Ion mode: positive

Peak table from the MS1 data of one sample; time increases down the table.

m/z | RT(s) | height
201.015 | 324 | 2.2e1
112.018 | 325 | 2.3e1
897.287 | 325 | 7.1e0
721.067 | 326 | 1.7e1
867.284 | 326 | 1.2e1
100.513 | 326 | 1.0e1
771.223 | 327 | 2.0e1
741.217 | 327 | 1.1e1
660.198 | 327 | 3.1e1
111.982 | 327 | 1.7e1
169.983 | 328 | 1.2e1
719.233 | 328 | 4.1e1
159.973 | 329 | 1.0e1
115.966 | 330 | 1.4e1
625.173 | 330 | 1.3e1
771.209 | 331 | 3.6e1
110.020 | 331 | 1.6e1
331.089 | 331 | 4.9e1
111.985 | 331 | 1.4e1
130.009 | 331 | 1.0e1
185.985 | 332 | 1.6e1
114.971 | 332 | 7.7e0
158.006 | 332 | 1.8e1
681.209 | 332 | 1.8e1
715.193 | 333 | 4.3e1
823.077 | 333 | 1.1e1
182.982 | 334 | 1.5e1
139.979 | 334 | 1.3e1
110.018 | 335 | 1.5e1
666.220 | 335 | 2.4e1
100.512 | 335 | 1.4e1
609.283 | 336 | 1.3e1
169.980 | 336 | 8.0e0
130.968 | 336 | 3.4e1
137.982 | 337 | 7.1e0
721.254 | 337 | 8.1e0
661.244 | 338 | 1.0e1
158.008 | 338 | 1.8e1
110.021 | 338 | 1.4e1
111.020 | 339 | 5.1e1
155.000 | 339 | 3.1e1
185.990 | 339 | 2.0e1
142.968 | 339 | 1.4e1
769.224 | 340 | 2.1e1
799.243 | 340 | 1.7e1
114.973 | 340 | 1.2e1
859.187 | 341 | 1.4e1
102.012 | 341 | 8.1e0
143.959 | 342 | 8.1e0
236.173 | 342 | 6.8e0
515.261 | 343 | 3.1e1
770.198 | 343 | 9.1e0
331.089 | 343 | 8.1e0
128.955 | 345 | 3.9e1
130.018 | 345 | 1.0e1
102.093 | 346 | 2.3e1
111.981 | 346 | 1.6e1
182.987 | 347 | 2.0e1
130.968 | 347 | 4.3e1
186.963 | 347 | 3.1e1
154.999 | 348 | 3.0e1
1212.860 | 348 | 7.1e0
112.018 | 348 | 2.8e1
115.969 | 349 | 1.2e1
219.107 | 350 | 3.6e1
111.985 | 350 | 1.8e1
130.010 | 352 | 1.0e1
169.972 | 352 | 7.2e0
139.041 | 353 | 5.2e1
121.030 | 353 | 2.2e1
111.520 | 354 | 7.3e0
155.006 | 355 | 2.4e1
1310.484 | 355 | 2.4e1
158.004 | 355 | 1.7e1
185.985 | 355 | 1.5e1
358.148 | 356 | 3.1e1
1139.311 | 356 | 1.3e1
1285.818 | 357 | 5.0e1
115.969 | 357 | 1.9e1
182.990 | 357 | 1.9e1
687.198 | 358 | 2.9e1
111.985 | 358 | 1.9e1
128.954 | 359 | 4.3e1
193.127 | 360 | 2.8e1
201.014 | 360 | 2.0e1
182.987 | 361 | 2.0e1
156.979 | 361 | 8.1e0
1429.273 | 362 | 9.3e0
130.971 | 362 | 4.7e1
469.119 | 362 | 3.9e1
353.087 | 363 | 2.6e1
139.994 | 363 | 1.1e1
155.003 | 364 | 3.1e1
115.963 | 364 | 1.5e1
112.960 | 364 | 1.4e1
102.093 | 365 | 2.8e1
331.086 | 365 | 3.2e1
142.969 | 365 | 9.8e0
128.955 | 366 | 3.8e1
527.163 | 366 | 2.0e1
186.957 | 366 | 2.4e1
159.973 | 366 | 8.1e0
211.133 | 367 | 9.1e0
114.973 | 367 | 1.1e1
509.156 | 367 | 1.0e1
113.017 | 367 | 8.1e0
110.020 | 368 | 2.0e1
131.970 | 370 | 6.5e0
112.519 | 370 | 8.1e0
115.966 | 371 | 1.7e1
171.994 | 371 | 1.3e1
478.159 | 372 | 2.8e1
208.944 | 372 | 7.1e0
100.511 | 373 | 1.3e1
184.990 | 374 | 9.1e0
115.076 | 374 | 2.0e1
111.524 | 375 | 8.1e0
316.164 | 376 | 4.3e1
201.015 | 376 | 2.1e1
100.509 | 376 | 1.6e1
115.965 | 377 | 1.4e1
241.889 | 377 | 1.0e1
117.964 | 379 | 9.3e0
179.146 | 380 | 3.9e1
112.020 | 380 | 1.9e1
111.983 | 380 | 1.7e1
895.268 | 380 | 9.1e0
201.011 | 380 | 1.7e1
114.968 | 380 | 1.2e1
669.197 | 381 | 3.8e1
111.524 | 382 | 7.1e0
479.161 | 383 | 1.6e1
128.954 | 383 | 3.7e1
155.003 | 384 | 3.8e1
171.994 | 384 | 1.2e1
865.252 | 384 | 6.1e0
159.966 | 385 | 1.5e1
128.953 | 385 | 4.9e1
158.003 | 386 | 2.2e1
130.969 | 386 | 4.6e1
115.969 | 386 | 2.0e1
117.958 | 388 | 7.1e0
111.985 | 388 | 2.0e1
142.966 | 388 | 1.0e1
1048.335 | 388 | 8.1e0
112.017 | 389 | 3.0e1
110.019 | 389 | 2.1e1
185.991 | 389 | 1.6e1
172.000 | 389 | 7.8e0
405.118 | 389 | 2.1e1
169.983 | 389 | 1.2e1
130.012 | 391 | 8.1e0
102.012 | 391 | 6.8e0
201.011 | 392 | 2.4e1
117.934 | 393 | 7.9e0
139.994 | 393 | 9.1e0
191.145 | 394 | 9.1e0
367.275 | 394 | 7.1e0
100.510 | 394 | 1.7e1
158.007 | 396 | 1.8e1
184.988 | 396 | 7.1e0
201.016 | 397 | 2.7e1
155.001 | 399 | 3.3e1
201.009 | 399 | 2.9e1
110.021 | 399 | 2.6e1
212.167 | 400 | 1.2e1
111.521 | 400 | 1.2e1
149.953 | 401 | 7.4e0
102.092 | 401 | 2.2e1
171.992 | 401 | 1.2e1
1462.061 | 401 | 1.0e1
137.986 | 402 | 7.9e0
158.004 | 402 | 2.1e1
111.982 | 403 | 1.7e1
159.968 | 403 | 1.4e1
145.931 | 403 | 1.1e1
128.953 | 404 | 4.1e1
102.017 | 404 | 1.4e1
112.018 | 404 | 2.8e1
130.009 | 404 | 1.0e1
115.968 | 405 | 1.7e1
142.963 | 405 | 1.3e1
143.961 | 405 | 1.1e1
182.983 | 406 | 2.5e1
285.174 | 407 | 3.8e1
115.962 | 409 | 1.3e1
113.020 | 409 | 8.1e0
154.999 | 409 | 3.5e1
130.007 | 409 | 8.1e0
111.987 | 411 | 1.7e1
182.987 | 411 | 2.3e1
258.893 | 412 | 9.1e0
112.958 | 412 | 1.0e1
110.018 | 414 | 2.7e1
111.517 | 414 | 7.1e0
182.991 | 415 | 2.2e1
185.988 | 415 | 2.1e1
186.960 | 416 | 3.4e1
117.963 | 416 | 9.1e0
204.963 | 416 | 6.1e0
155.003 | 416 | 3.9e1
159.971 | 416 | 1.3e1
114.969 | 417 | 1.5e1
142.969 | 417 | 1.0e1
100.512 | 418 | 1.5e1
102.092 | 418 | 2.3e1
165.982 | 418 | 7.9e0
112.956 | 419 | 8.2e0
1461.530 | 419 | 1.9e1
140.994 | 419 | 7.1e0
145.931 | 421 | 1.3e1
114.975 | 421 | 1.3e1
497.153 | 421 | 4.7e1
110.022 | 421 | 2.2e1
171.994 | 421 | 1.1e1
112.017 | 422 | 3.4e1
100.509 | 422 | 2.2e1
115.966 | 422 | 1.6e1
130.006 | 422 | 8.1e0
100.011 | 422 | 7.1e0
114.074 | 422 | 7.1e0
241.894 | 422 | 1.4e1
159.969 | 422 | 1.0e1
102.014 | 423 | 7.1e0
111.980 | 423 | 1.7e1
169.981 | 423 | 1.3e1
117.956 | 423 | 6.2e0
158.007 | 425 | 2.2e1
429.999 | 425 | 1.5e1
142.965 | 427 | 1.3e1
111.528 | 427 | 6.1e0
186.962 | 427 | 3.8e1
107.086 | 429 | 1.7e1
159.121 | 429 | 5.0e1
621.436 | 429 | 4.2e1
506.361 | 429 | 2.9e1
682.425 | 429 | 2.5e1
692.364 | 429 | 2.4e1
475.349 | 429 | 1.7e1
311.223 | 430 | 4.6e1
709.386 | 430 | 4.0e1
1091.515 | 430 | 3.9e1
362.139 | 430 | 1.8e1
307.091 | 430 | 5.2e1
374.295 | 430 | 4.2e1
265.223 | 430 | 2.2e1
112.960 | 431 | 1.3e1
497.150 | 432 | 3.2e1
156.968 | 432 | 6.2e0
143.963 | 433 | 1.4e1
169.982 | 433 | 1.4e1
130.967 | 434 | 4.5e1
159.968 | 434 | 1.7e1
112.017 | 435 | 3.6e1
117.965 | 435 | 1.0e1
113.016 | 435 | 8.1e0
112.516 | 437 | 8.9e0
659.149 | 437 | 6.3e0
528.156 | 438 | 2.5e1
158.006 | 438 | 2.0e1
185.986 | 438 | 2.0e1
1461.872 | 438 | 9.9e0
114.971 | 438 | 1.9e1
154.999 | 439 | 3.5e1
115.971 | 439 | 1.8e1
112.959 | 439 | 1.1e1
140.999 | 440 | 7.1e0
155.005 | 441 | 3.6e1
201.013 | 441 | 2.8e1
158.002 | 441 | 1.9e1
100.012 | 441 | 9.1e0
111.522 | 441 | 1.6e1
130.010 | 441 | 1.4e1
124.962 | 441 | 8.1e0
112.527 | 441 | 6.7e0
226.183 | 442 | 4.3e1
126.967 | 442 | 7.1e0
102.031 | 442 | 7.7e0
185.990 | 443 | 1.7e1
115.967 | 444 | 2.0e1
102.010 | 444 | 1.1e1
112.969 | 444 | 7.1e0
214.179 | 444 | 1.1e1
137.988 | 444 | 9.7e0
155.001 | 445 | 3.7e1
473.138 | 445 | 1.8e1
186.960 | 446 | 4.1e1
156.967 | 446 | 1.0e1
102.014 | 446 | 1.0e1
111.982 | 447 | 1.7e1
241.887 | 447 | 1.1e1
143.964 | 448 | 1.6e1
100.015 | 448 | 8.8e0
112.014 | 448 | 3.5e1
110.019 | 448 | 2.4e1
337.286 | 448 | 7.1e0
110.523 | 448 | 6.3e0
102.091 | 449 | 2.2e1
111.519 | 449 | 1.1e1
182.986 | 449 | 2.4e1
186.964 | 450 | 3.5e1
211.140 | 450 | 2.1e1
294.138 | 450 | 1.2e1
183.137 | 450 | 1.2e1
158.001 | 451 | 1.6e1
100.013 | 451 | 9.1e0
283.065 | 451 | 3.8e1
511.207 | 451 | 1.8e1
145.931 | 452 | 1.0e1
102.033 | 452 | 7.1e0
155.002 | 452 | 3.0e1
115.965 | 452 | 1.9e1
287.059 | 452 | 7.1e0
241.894 | 453 | 1.1e1
112.971 | 453 | 9.1e0
114.969 | 454 | 1.2e1
696.395 | 455 | 2.3e1
253.079 | 455 | 1.9e1
107.085 | 455 | 1.6e1
428.187 | 455 | 1.1e1
489.363 | 455 | 4.5e1
386.180 | 455 | 2.6e1
1101.586 | 455 | 1.8e1
1103.558 | 455 | 1.4e1
167.144 | 456 | 3.6e1
313.240 | 456 | 2.8e1
1100.550 | 456 | 2.6e1
171.103 | 456 | 2.3e1
125.097 | 456 | 1.7e1
612.299 | 456 | 4.3e1
1097.558 | 456 | 3.8e1
133.102 | 456 | 3.7e1
151.114 | 456 | 2.6e1
111.083 | 456 | 1.3e1
196.595 | 456 | 1.2e1
163.112 | 456 | 1.2e1
376.309 | 457 | 3.8e1
147.119 | 457 | 2.2e1
1110.559 | 457 | 1.0e1
143.957 | 457 | 9.1e0
130.011 | 457 | 1.0e1
135.080 | 457 | 7.1e0
128.951 | 458 | 3.5e1
186.961 | 458 | 2.9e1
115.970 | 458 | 1.9e1
111.520 | 459 | 1.1e1
143.964 | 459 | 1.3e1
599.318 | 460 | 2.1e1
112.015 | 460 | 3.3e1
137.981 | 460 | 8.7e0
112.957 | 460 | 7.8e0
137.133 | 461 | 3.2e1
167.144 | 461 | 1.5e1
133.104 | 461 | 3.4e1
486.255 | 461 | 2.3e1
480.225 | 461 | 1.7e1
205.143 | 461 | 1.7e1
105.073 | 461 | 1.7e1
600.309 | 461 | 1.1e1
142.963 | 461 | 1.0e1
273.085 | 462 | 4.4e1
135.119 | 462 | 3.8e1
119.086 | 462 | 3.8e1
109.100 | 462 | 1.3e1
277.092 | 462 | 1.2e1
121.106 | 463 | 2.1e1
100.011 | 463 | 8.9e0
111.984 | 464 | 1.6e1
111.521 | 464 | 1.5e1
184.990 | 464 | 1.4e1
169.981 | 464 | 1.4e1
241.890 | 465 | 2.0e1
130.972 | 465 | 4.3e1
102.093 | 465 | 2.5e1
115.966 | 465 | 2.0e1
124.956 | 465 | 6.4e0
128.954 | 466 | 4.9e1
112.962 | 466 | 1.5e1
303.890 | 466 | 1.3e1
130.010 | 466 | 1.1e1
114.965 | 466 | 8.1e0
140.956 | 466 | 6.2e0
186.962 | 467 | 4.0e1
113.022 | 467 | 7.7e0
145.959 | 468 | 1.0e1
114.076 | 468 | 7.1e0
143.964 | 469 | 2.0e1
110.020 | 469 | 3.0e1
185.989 | 469 | 1.7e1
159.973 | 469 | 8.1e0
111.522 | 470 | 1.3e1
107.079 | 470 | 8.1e0
112.518 | 471 | 9.1e0
102.091 | 471 | 2.0e1
449.262 | 471 | 1.1e1
113.017 | 471 | 1.0e1
485.298 | 472 | 7.1e0
114.972 | 473 | 1.0e1
201.008 | 473 | 3.0e1
115.964 | 473 | 2.2e1
